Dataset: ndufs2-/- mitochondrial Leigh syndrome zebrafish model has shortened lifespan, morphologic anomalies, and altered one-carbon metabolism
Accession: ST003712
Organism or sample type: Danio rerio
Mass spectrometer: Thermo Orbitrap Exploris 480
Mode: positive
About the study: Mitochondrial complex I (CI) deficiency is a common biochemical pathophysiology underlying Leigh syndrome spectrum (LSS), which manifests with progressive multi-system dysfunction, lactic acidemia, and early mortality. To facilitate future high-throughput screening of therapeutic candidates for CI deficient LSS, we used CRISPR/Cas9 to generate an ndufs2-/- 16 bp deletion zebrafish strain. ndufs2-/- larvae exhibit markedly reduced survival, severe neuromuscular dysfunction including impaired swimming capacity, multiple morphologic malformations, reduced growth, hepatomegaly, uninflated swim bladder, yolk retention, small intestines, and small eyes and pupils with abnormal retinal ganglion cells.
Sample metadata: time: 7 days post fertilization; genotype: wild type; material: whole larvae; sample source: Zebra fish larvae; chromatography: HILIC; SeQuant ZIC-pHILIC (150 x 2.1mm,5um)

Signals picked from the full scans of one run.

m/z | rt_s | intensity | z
179.627 | 679 | 1.0e5 | 2
671.935 | 679 | 7.5e4 | -
961.995 | 680 | 2.0e5 | -
358.248 | 682 | 4.0e5 | 1
962.246 | 682 | 1.9e5 | -
357.258 | 683 | 2.0e5 | -
426.992 | 683 | 1.3e5 | -
357.241 | 683 | 9.8e4 | -
322.993 | 683 | 6.8e4 | -
357.262 | 683 | 6.7e4 | -
598.069 | 685 | 1.1e6 | 1
625.006 | 685 | 4.0e5 | 1
640.980 | 685 | 2.4e5 | 1
422.037 | 685 | 1.7e5 | -
646.988 | 685 | 1.3e5 | -
603.025 | 686 | 7.6e5 | 1
618.998 | 686 | 2.8e5 | 1
581.043 | 686 | 9.1e4 | -
945.739 | 686 | 7.4e4 | -
434.986 | 687 | 3.1e5 | -
662.962 | 687 | 1.4e5 | -
945.823 | 687 | 1.3e5 | -
1031.351 | 687 | 8.9e4 | -
642.095 | 689 | 1.2e5 | -
456.968 | 689 | 7.0e4 | -
204.045 | 690 | 8.8e5 | -
341.004 | 690 | 7.6e5 | 1
296.044 | 690 | 2.0e5 | -
362.986 | 690 | 1.4e5 | -
358.031 | 690 | 1.0e5 | -
384.968 | 690 | 7.8e4 | -
1134.485 | 690 | 7.7e4 | -
89.071 | 692 | 8.4e5 | -
114.067 | 692 | 7.8e4 | -
888.073 | 695 | 9.8e4 | -
133.097 | 696 | 9.3e5 | 1
388.293 | 698 | 6.9e4 | -
115.087 | 699 | 1.7e5 | -
888.305 | 699 | 7.1e4 | -
124.087 | 700 | 1.1e5 | -
144.928 | 705 | 3.2e5 | -
164.930 | 706 | 1.1e5 | -
124.087 | 708 | 1.1e5 | -
452.882 | 708 | 9.7e4 | -
103.087 | 708 | 6.9e4 | -
160.902 | 709 | 2.1e5 | -
220.926 | 710 | 6.9e4 | -
247.166 | 713 | 1.9e5 | -
146.165 | 715 | 3.3e5 | -
128.954 | 715 | 1.8e5 | -
189.135 | 718 | 9.9e4 | -
136.062 | 719 | 4.8e5 | -
158.165 | 720 | 6.6e4 | -
255.098 | 723 | 9.7e5 | 1
89.071 | 723 | 9.2e5 | -
325.161 | 723 | 4.0e5 | 1
390.878 | 723 | 1.0e5 | -
347.143 | 723 | 8.7e4 | -
468.856 | 723 | 7.0e4 | -
1049.631 | 725 | 8.8e4 | -
153.064 | 726 | 2.4e5 | -
367.095 | 726 | 8.4e4 | -
167.079 | 726 | 6.7e4 | -
393.949 | 728 | 1.4e5 | -
962.330 | 728 | 1.2e5 | -
888.150 | 728 | 8.0e4 | -
298.945 | 731 | 9.9e4 | -
104.992 | 731 | 7.2e4 | -
409.923 | 733 | 7.7e4 | -
335.016 | 733 | 7.7e4 | -
887.995 | 733 | 6.8e4 | -
353.956 | 733 | 6.7e4 | -
374.904 | 735 | 1.3e5 | -
1031.989 | 736 | 6.7e4 | -
254.980 | 738 | 7.1e4 | -
161.129 | 741 | 5.6e5 | 1
126.970 | 741 | 1.9e5 | -
144.102 | 741 | 1.1e5 | -
419.971 | 741 | 1.1e5 | -
425.979 | 741 | 1.0e5 | -
1134.987 | 741 | 8.3e4 | -
250.025 | 742 | 2.3e5 | -
140.986 | 742 | 2.2e5 | -
125.071 | 742 | 1.6e5 | -
961.828 | 742 | 1.3e5 | -
258.061 | 743 | 1.4e6 | -
380.131 | 743 | 2.6e5 | -
148.097 | 743 | 1.3e5 | -
186.124 | 743 | 8.6e4 | -
382.015 | 745 | 9.3e5 | 1
705.061 | 745 | 2.6e5 | -
961.995 | 745 | 2.6e5 | -
443.151 | 745 | 1.6e5 | -
888.304 | 745 | 1.5e5 | -
260.197 | 745 | 1.4e5 | -
1049.358 | 745 | 1.3e5 | -
230.248 | 745 | 1.2e5 | -
1134.584 | 745 | 1.2e5 | -
263.088 | 745 | 9.7e4 | -
226.776 | 745 | 9.6e4 | -
175.090 | 745 | 8.5e4 | -
160.097 | 745 | 8.0e4 | -
112.051 | 745 | 7.8e4 | -
576.050 | 745 | 7.5e4 | -
388.255 | 745 | 7.1e4 | -
286.056 | 746 | 1.3e6 | 1
687.111 | 746 | 1.3e6 | 1
681.103 | 746 | 1.1e6 | 1
667.105 | 746 | 8.5e5 | 1
293.098 | 746 | 8.0e5 | -
703.085 | 746 | 7.4e5 | 1
555.147 | 746 | 7.2e5 | 1
166.108 | 746 | 6.0e5 | 1
689.087 | 746 | 5.9e5 | 1
171.113 | 746 | 5.9e5 | 1
184.074 | 746 | 5.1e5 | -
136.062 | 746 | 5.0e5 | -
322.082 | 746 | 4.4e5 | -
322.071 | 746 | 3.6e5 | -
130.050 | 746 | 3.6e5 | -
711.069 | 746 | 3.0e5 | 1
308.092 | 746 | 2.7e5 | -
727.043 | 746 | 2.6e5 | 1
222.040 | 746 | 2.5e5 | -
1049.266 | 746 | 2.5e5 | -
1008.182 | 746 | 2.4e5 | 1
405.073 | 746 | 2.2e5 | -
1010.158 | 746 | 2.1e5 | -
323.075 | 746 | 2.1e5 | -
422.037 | 746 | 2.1e5 | -
353.120 | 746 | 2.1e5 | -
961.911 | 746 | 2.0e5 | -
187.127 | 746 | 2.0e5 | -
226.181 | 746 | 1.8e5 | -
397.989 | 746 | 1.7e5 | -
1030.164 | 746 | 1.7e5 | 1
1046.139 | 746 | 1.6e5 | -
367.045 | 746 | 1.5e5 | -
152.034 | 746 | 1.4e5 | -
760.586 | 746 | 1.4e5 | 1
322.086 | 746 | 1.4e5 | -
383.130 | 746 | 1.3e5 | -
438.011 | 746 | 1.2e5 | -
95.061 | 746 | 1.1e5 | -
606.370 | 746 | 1.0e5 | -
743.107 | 746 | 9.8e4 | -
425.141 | 746 | 9.7e4 | -
193.002 | 746 | 9.7e4 | -
166.052 | 746 | 8.8e4 | -
400.055 | 746 | 8.4e4 | -
741.041 | 746 | 8.2e4 | -
986.186 | 746 | 8.2e4 | -
403.084 | 746 | 8.0e4 | -
86.015 | 746 | 7.9e4 | -
80.520 | 746 | 7.3e4 | -
169.097 | 746 | 7.3e4 | -
210.080 | 748 | 6.4e5 | -
240.051 | 748 | 4.8e5 | -
322.084 | 748 | 3.9e5 | -
406.057 | 748 | 3.6e5 | -
660.174 | 748 | 3.3e5 | 1
176.034 | 748 | 3.0e5 | -
709.093 | 748 | 2.8e5 | -
166.050 | 748 | 2.5e5 | -
725.067 | 748 | 2.5e5 | 1
156.029 | 748 | 2.4e5 | -
158.081 | 748 | 2.3e5 | -
151.097 | 748 | 1.9e5 | -
259.065 | 748 | 1.7e5 | -
986.200 | 748 | 1.7e5 | -
345.088 | 748 | 1.7e5 | -
553.132 | 748 | 1.6e5 | -
360.041 | 748 | 1.4e5 | -
1032.140 | 748 | 1.4e5 | -
322.069 | 748 | 1.4e5 | -
719.059 | 748 | 1.3e5 | -
988.175 | 748 | 1.2e5 | -
102.055 | 748 | 1.2e5 | -
1049.175 | 748 | 1.1e5 | -
174.040 | 748 | 1.0e5 | -
1134.885 | 748 | 9.0e4 | -
285.070 | 748 | 8.7e4 | -
172.097 | 748 | 8.5e4 | -
1054.122 | 748 | 8.3e4 | -
297.218 | 748 | 7.6e4 | -
652.115 | 748 | 7.4e4 | -
401.051 | 748 | 7.2e4 | -
155.155 | 748 | 6.7e4 | -
391.285 | 748 | 6.6e4 | -
403.133 | 749 | 4.3e5 | 1
84.044 | 749 | 2.2e5 | -
268.046 | 749 | 1.9e5 | -
1024.156 | 749 | 1.6e5 | -
331.054 | 749 | 1.5e5 | -
387.062 | 749 | 1.4e5 | -
360.027 | 749 | 1.4e5 | -
187.108 | 749 | 1.3e5 | -
385.073 | 749 | 1.2e5 | -
1154.192 | 749 | 1.1e5 | -
813.211 | 749 | 1.1e5 | -
